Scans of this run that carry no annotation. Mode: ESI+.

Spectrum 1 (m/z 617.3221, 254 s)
540.031 999
139.082 798
121.070 520
337.119 400
558.043 291
393.986 262
476.017 244
449.209 204
301.139 201
359.165 197
107.054 187
478.006 182
456.001 154
305.112 152
423.191 137
307.162 132
349.215 132
285.077 120

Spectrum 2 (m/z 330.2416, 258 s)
149.066 999
105.038 231
209.126 140
125.065 64
150.070 59
191.115 33

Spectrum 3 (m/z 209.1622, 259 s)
105.038 999
149.066 471
95.054 133
77.043 49
106.043 35
150.070 32
105.074 30

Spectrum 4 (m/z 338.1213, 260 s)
336.200 999
335.197 310
105.038 135
338.118 132
215.032 126
197.021 99
285.071 74
167.075 49
181.090 45
267.065 45
179.116 41
208.149 38
145.109 36
149.067 36
123.083 36
133.069 36

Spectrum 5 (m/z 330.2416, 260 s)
149.066 999
209.126 343
105.038 302
125.065 130
127.118 72
191.115 64
163.118 61
150.069 55
181.129 48
210.131 41
295.202 34
155.114 32
277.193 32
121.106 30

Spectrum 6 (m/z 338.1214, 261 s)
336.200 999
335.196 438
167.077 336
338.124 230
105.038 174
215.033 137
285.076 121
197.020 87
149.065 85
165.098 81
149.099 67
137.103 64
184.098 63
155.115 63
107.091 56
153.096 54
135.120 52
257.161 51

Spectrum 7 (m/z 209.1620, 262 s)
105.038 999
149.066 552
95.053 120
135.123 89
107.091 67
93.075 49
77.041 44
106.044 38
79.058 38
119.090 32

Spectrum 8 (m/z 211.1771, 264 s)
105.038 999
149.066 502
135.122 140
95.053 125
107.090 108
133.107 105
77.042 83
99.049 64
93.074 61
106.042 59
105.072 53
119.090 53
91.058 45
150.068 42
97.069 41
95.091 40
79.059 38
81.073 37

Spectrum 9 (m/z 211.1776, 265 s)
105.038 999
149.066 481
95.053 115
135.123 89
77.042 72
107.090 72
133.106 62
93.074 59
105.073 51
119.091 46
91.058 45
106.040 44
209.210 34
109.069 31

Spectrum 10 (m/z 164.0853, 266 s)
105.039 999
95.053 316
77.042 206
106.042 93

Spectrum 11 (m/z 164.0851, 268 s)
105.039 999
95.053 303
77.043 191
106.041 44

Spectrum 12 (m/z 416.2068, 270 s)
149.065 999
105.038 169
233.112 81
150.070 78
99.047 72
145.055 52
193.091 36

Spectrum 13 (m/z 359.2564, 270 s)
163.082 999
105.037 804
258.112 187
215.032 150
197.019 102
313.108 100
149.065 73
106.041 65
179.010 65
295.101 63
164.085 61
191.070 56
97.105 46
145.106 44
109.107 39
77.042 38
163.115 38
151.080 37

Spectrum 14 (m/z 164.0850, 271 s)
105.039 999
95.053 290
77.042 194
106.044 77

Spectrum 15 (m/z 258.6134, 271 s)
105.038 999
215.031 668
197.020 411
163.082 348
179.009 221
106.041 92
160.998 83
216.034 72
164.086 59
95.053 55
229.047 40
211.036 37
233.043 36
77.042 34
198.023 32

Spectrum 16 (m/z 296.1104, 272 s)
105.037 999
215.031 576
163.081 521
197.020 508
149.064 252
179.010 183
160.995 102
95.054 79
211.035 71
107.091 68
125.065 66
95.090 57
106.041 50
123.085 49
105.076 47
285.076 46
135.083 44
199.020 43

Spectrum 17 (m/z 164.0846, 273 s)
105.039 999
95.053 321
77.042 228
106.042 83

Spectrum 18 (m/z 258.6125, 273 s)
105.038 999
215.030 627
197.019 411
163.082 321
179.008 196
106.041 96
160.998 78
216.034 65
95.052 53
211.036 46
229.047 39
164.084 37
77.042 33
233.043 33

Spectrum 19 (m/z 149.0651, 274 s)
105.040 999
95.053 345
77.042 294
149.066 140
106.042 84
96.057 41

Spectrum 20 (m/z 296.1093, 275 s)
215.030 999
105.037 697
197.019 449
149.065 405
179.009 279
163.080 183
223.096 115
160.997 109
216.032 102
191.111 100
205.137 89
95.049 89
205.090 79
178.127 76
97.069 75
241.083 75
106.042 74
228.100 70

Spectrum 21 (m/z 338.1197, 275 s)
105.037 999
253.025 876
215.030 820
209.032 803
197.019 639
169.000 586
338.119 579
150.990 566
212.991 500
161.101 284
179.006 252
263.090 239
163.080 234
235.010 197
195.988 193
147.085 186
295.099 186
231.002 181

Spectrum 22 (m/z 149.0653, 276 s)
105.039 999
95.053 320
77.042 198
149.065 165
106.043 71
96.057 56

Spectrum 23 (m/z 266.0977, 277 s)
150.990 999
105.038 569
169.001 518
212.992 360
253.025 330
209.034 312
148.994 128
231.003 110
194.980 93
151.994 90
130.984 89
191.021 84
163.082 65
106.041 65
205.023 63
132.979 57
187.010 57
134.994 56

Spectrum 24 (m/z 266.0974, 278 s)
150.990 999
169.001 554
105.038 427
253.024 331
209.034 322
212.993 259
148.993 149
95.053 116
151.992 116
231.003 115
194.981 92
132.980 89
207.037 77
187.013 74
163.081 63
200.992 61
167.008 58
149.998 55

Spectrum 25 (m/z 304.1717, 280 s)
215.031 999
197.020 668
287.126 655
105.038 470
247.095 454
269.114 371
179.006 333
231.098 296
229.084 241
295.096 182
217.080 156
211.070 135
261.105 133
271.130 122
165.136 119
160.996 113
191.065 111
216.034 110

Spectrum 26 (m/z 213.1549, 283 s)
105.036 999
149.064 337
95.051 140
77.042 88
106.042 86
150.070 58
105.075 30

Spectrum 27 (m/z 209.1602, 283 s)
105.037 999
149.064 494
95.052 103
77.041 40

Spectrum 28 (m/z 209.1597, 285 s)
105.037 999
149.063 462
95.053 111
77.041 50
106.040 42

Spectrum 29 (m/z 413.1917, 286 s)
149.064 999
105.036 168
150.066 136
113.063 80
193.089 36
133.104 33
159.072 32

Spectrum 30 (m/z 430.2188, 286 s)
149.064 999
235.140 240
175.117 129
105.036 122
150.068 92
115.043 52
89.062 47
247.126 46
193.093 45
113.063 43
215.030 42
131.090 40
159.067 38
133.105 37
227.135 34
129.073 32
189.119 32
245.147 30

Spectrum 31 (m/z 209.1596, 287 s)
105.037 999
149.064 541
95.051 125
193.081 86
169.083 85
77.042 59
133.105 34
107.090 33
150.069 32

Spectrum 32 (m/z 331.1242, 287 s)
149.064 999
105.036 336
331.124 108
150.067 100

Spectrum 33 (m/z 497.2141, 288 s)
259.101 999
261.117 626
260.105 154
497.213 100
437.190 89
262.121 82
377.168 56
175.117 40
438.193 34
317.145 32

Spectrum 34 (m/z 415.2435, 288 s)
125.099 999
97.104 655
189.117 556
227.135 356
415.245 353
171.107 349
107.088 194
83.088 162
149.064 148
261.118 135
153.095 104
135.083 98
105.036 95
259.101 90
81.073 83
126.105 80
143.111 73
98.108 65

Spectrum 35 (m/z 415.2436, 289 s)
125.099 999
97.104 517
189.118 417
171.106 338
83.088 274
415.243 259
261.116 255
227.133 206
107.088 199
149.063 180
105.037 165
153.097 124
215.026 103
126.103 89
296.103 85
109.105 84
98.109 71
263.087 68

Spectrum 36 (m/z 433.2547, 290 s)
245.144 999
227.134 978
189.117 867
125.099 851
97.104 406
171.107 393
228.140 178
143.110 152
107.089 151
415.243 147
246.153 146
397.229 129
135.084 126
126.104 105
83.088 99
109.104 87
431.254 81
431.311 73

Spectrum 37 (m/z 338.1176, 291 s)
338.119 999
215.029 994
105.037 791
149.064 548
107.086 370
336.228 345
197.018 291
135.084 261
163.077 251
335.224 243
167.070 216
336.195 216
263.088 213
131.091 208
253.028 205
106.037 193

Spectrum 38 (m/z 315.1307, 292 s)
149.064 999
105.036 356
209.065 184
150.067 104
253.092 47
153.074 44

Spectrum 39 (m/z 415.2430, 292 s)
125.099 999
97.104 561
227.134 507
189.117 477
415.243 298
171.106 263
107.088 255
83.088 207
135.083 123
153.096 98
143.111 83
261.115 72
126.103 68
175.116 61
81.071 59
79.057 57
190.121 51
228.138 49

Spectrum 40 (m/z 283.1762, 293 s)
107.052 999
215.027 179
133.067 136
108.056 125
197.017 122
147.084 120
105.038 111
245.076 86
107.087 76
137.100 64
105.073 49
179.007 48
165.097 46

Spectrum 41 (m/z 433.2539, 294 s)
227.134 999
245.144 535
125.100 504
189.117 395
171.105 312
97.104 294
415.243 186
228.139 158
204.047 150
431.257 132
107.089 124
246.154 103
105.038 85
175.119 83
143.109 73
135.083 65
121.105 63
203.131 57

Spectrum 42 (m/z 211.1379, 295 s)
105.036 999
149.063 368
95.052 126
105.072 60
106.041 55
91.057 55
77.041 39
107.050 38
150.068 33

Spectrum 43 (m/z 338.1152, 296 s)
105.038 999
338.115 946
285.107 501
215.031 411
197.018 294
285.074 277
161.101 258
123.083 253
269.112 248
135.084 233
253.022 226
255.095 219
107.089 214
235.137 211
287.118 204
109.104 192
217.084 192
160.996 187

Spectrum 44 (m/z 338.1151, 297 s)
338.116 999
105.037 507
247.087 393
197.015 359
109.067 334
235.086 294
336.193 279
149.062 266
215.026 264
149.095 241
229.079 232
150.990 224
107.087 209
285.074 205
179.005 203
95.054 194
263.084 192
153.094 177

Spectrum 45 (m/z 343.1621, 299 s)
105.036 999
163.079 793
149.062 127
179.074 125
135.046 117
164.081 92
106.040 78
285.104 64
293.216 59
215.026 46
211.138 44
285.071 38
121.104 32

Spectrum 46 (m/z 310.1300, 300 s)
166.960 999
116.019 279
118.034 177
71.015 107
100.024 104
184.970 79
168.957 36
167.963 36
205.126 32

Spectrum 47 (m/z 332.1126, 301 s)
149.063 999
105.036 249
140.017 182
177.032 136
150.066 86
332.112 36
106.040 30

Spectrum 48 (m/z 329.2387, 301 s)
149.063 999
105.036 264
140.017 228
166.960 153
157.127 141
177.032 136
139.115 119
151.115 98
109.104 79
155.109 67
173.120 59
293.218 49
119.089 48
93.072 48
121.105 48
118.036 44
100.023 38
150.067 38

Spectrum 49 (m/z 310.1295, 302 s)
166.959 999
116.019 343
118.034 208
71.015 165
100.024 139
184.970 80
105.037 41
168.957 38
167.963 32

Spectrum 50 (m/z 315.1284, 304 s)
149.062 999
105.036 357
150.066 108

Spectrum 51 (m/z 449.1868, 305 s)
133.067 999
449.187 679
229.073 141
447.246 118
134.071 102
333.103 74
105.035 48
149.062 42
215.028 40
151.079 38
230.079 36
105.072 32
193.124 32

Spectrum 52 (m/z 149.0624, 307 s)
105.037 999
95.051 307
77.040 182
149.063 158
106.041 37
96.055 30

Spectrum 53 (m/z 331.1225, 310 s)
149.062 999
105.035 343
165.057 298
121.030 264
150.065 101
113.062 53

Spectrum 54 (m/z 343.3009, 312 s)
240.236 999
105.035 415
163.078 353
241.239 170
183.178 50
164.083 40
109.105 33
95.087 33

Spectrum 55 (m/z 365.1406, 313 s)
365.142 999
105.035 244
215.025 153
197.014 120
149.059 97
145.101 79
119.087 78
363.220 78
150.064 72
285.071 72
107.087 66
247.095 64
185.022 61
181.044 56
245.079 54
179.003 51

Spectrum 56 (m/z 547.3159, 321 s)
337.108 999
338.112 251
227.130 236
233.081 172
189.115 166
125.097 148
245.142 146
545.363 105
143.072 98
277.182 89
171.104 88
359.210 83
261.112 82
341.199 80
545.314 76
387.207 70
199.098 70
143.108 69

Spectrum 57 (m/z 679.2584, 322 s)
365.140 999
337.108 566
366.143 228
338.112 85
335.221 31

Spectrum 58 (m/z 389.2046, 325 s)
140.007 999
154.004 922
237.067 703
321.124 652
219.055 640
163.009 605
265.062 545
182.035 533
306.999 469
149.012 416
208.997 378
210.067 363
363.062 328
190.988 271
191.040 267
303.114 258
266.131 251
288.989 245

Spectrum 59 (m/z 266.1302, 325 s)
219.056 999
237.067 978
201.045 415
208.998 295
190.988 277
144.982 259
114.009 242
128.986 222
149.049 218
162.992 204
167.060 197
183.035 169
126.971 168
146.997 168
207.055 152
89.025 151
131.039 138
165.008 138

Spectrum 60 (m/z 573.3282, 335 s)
337.104 999
261.109 683
365.136 324
570.333 246
338.110 124
335.218 85
233.078 77
571.339 65
189.114 62
125.096 60
366.142 59
123.080 58
227.129 55
262.112 53
333.200 45
369.231 41
245.138 40
410.227 39

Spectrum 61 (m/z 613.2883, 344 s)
425.184 999
613.287 987
453.179 330
227.126 297
301.096 229
426.187 226
263.079 214
443.191 211
471.186 168
454.181 112
611.329 111
245.071 101
337.100 58
125.095 57
365.136 54
472.187 53
303.115 51
261.109 49

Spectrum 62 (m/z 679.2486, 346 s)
365.134 999
337.104 520
366.137 215
338.104 111
437.192 75
438.194 50
677.438 34
677.328 32
335.218 32
367.141 31

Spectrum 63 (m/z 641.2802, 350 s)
641.280 999
453.177 873
227.127 632
471.186 501
263.079 282
454.181 233
337.103 223
301.093 126
324.139 124
245.068 108
415.159 106
472.189 105
338.109 81
125.096 67
228.130 60
639.344 59
295.224 57
337.234 52

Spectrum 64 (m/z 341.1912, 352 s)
105.033 999
163.074 916
341.192 363
107.085 57
164.078 53
106.036 52
259.169 48
339.177 36
149.059 32
285.129 31
339.107 31
93.069 30

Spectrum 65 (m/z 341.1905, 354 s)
163.075 999
105.032 962
341.191 818
285.129 139
164.077 72
269.133 67
106.038 40
215.019 36
95.047 35
149.058 32

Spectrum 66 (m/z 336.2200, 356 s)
215.021 999
149.059 959
294.239 922
336.216 713
105.032 685
197.008 608
150.064 512
107.084 453
334.204 317
203.105 311
247.085 294
151.112 255
163.031 235
185.099 226
160.992 218

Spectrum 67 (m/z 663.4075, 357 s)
369.191 999
371.207 361
337.103 298
247.081 279
351.209 264
351.183 260
387.203 253
335.218 203
370.194 186
663.406 179
349.194 173
661.388 150
287.117 124
353.202 117
273.098 104
619.222 100
285.100 99
661.300 90

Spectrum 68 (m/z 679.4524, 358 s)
365.132 999
337.102 507
679.453 372
366.136 248
338.105 125
367.139 42
367.206 39
677.436 38
365.189 36
363.117 33

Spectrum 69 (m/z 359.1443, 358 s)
105.033 999
163.074 783
121.027 669
149.059 576
179.068 571
164.078 127
106.038 104
217.140 66
201.146 57
105.071 55
122.031 52
113.057 49
133.103 47
135.079 46
180.071 46
150.062 43
81.070 42
121.102 33

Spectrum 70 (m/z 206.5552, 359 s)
105.034 999
197.010 535
179.000 345
95.048 264
77.038 237
150.982 168
160.992 145
168.994 104
198.015 72
106.036 67
151.987 55
179.103 36
116.999 34
179.998 33
56.967 31
91.056 31

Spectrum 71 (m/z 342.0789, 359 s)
105.033 999
149.058 618
283.023 223
238.997 200
150.983 182
212.982 175
163.073 114
195.008 92
168.993 83
150.062 68
106.036 63
230.991 62
265.013 51
95.049 46
194.973 44
220.988 44
284.027 33
176.998 31

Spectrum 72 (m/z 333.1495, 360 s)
149.058 999
105.033 300
150.062 108
215.021 45
197.010 31

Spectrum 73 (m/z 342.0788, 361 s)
105.033 999
149.058 655
283.023 252
238.998 206
212.983 198
150.983 187
195.009 112
163.074 85
168.992 84
106.035 74
230.993 71
95.049 70
150.062 60
194.973 50
265.009 47
257.009 37
176.998 37
220.989 33

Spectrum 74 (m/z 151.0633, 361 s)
105.034 999
95.048 343
77.039 274
149.058 172
106.037 152
96.052 36
78.042 33

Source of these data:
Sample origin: Homo sapiens
Mass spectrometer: maXis
Preparation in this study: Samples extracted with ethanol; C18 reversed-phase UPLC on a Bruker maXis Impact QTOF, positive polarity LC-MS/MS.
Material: oral cavity swab
Clinical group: healthy late preterm infant
Method: C18 RP-UPLC maXis Impact positive mode
Tags: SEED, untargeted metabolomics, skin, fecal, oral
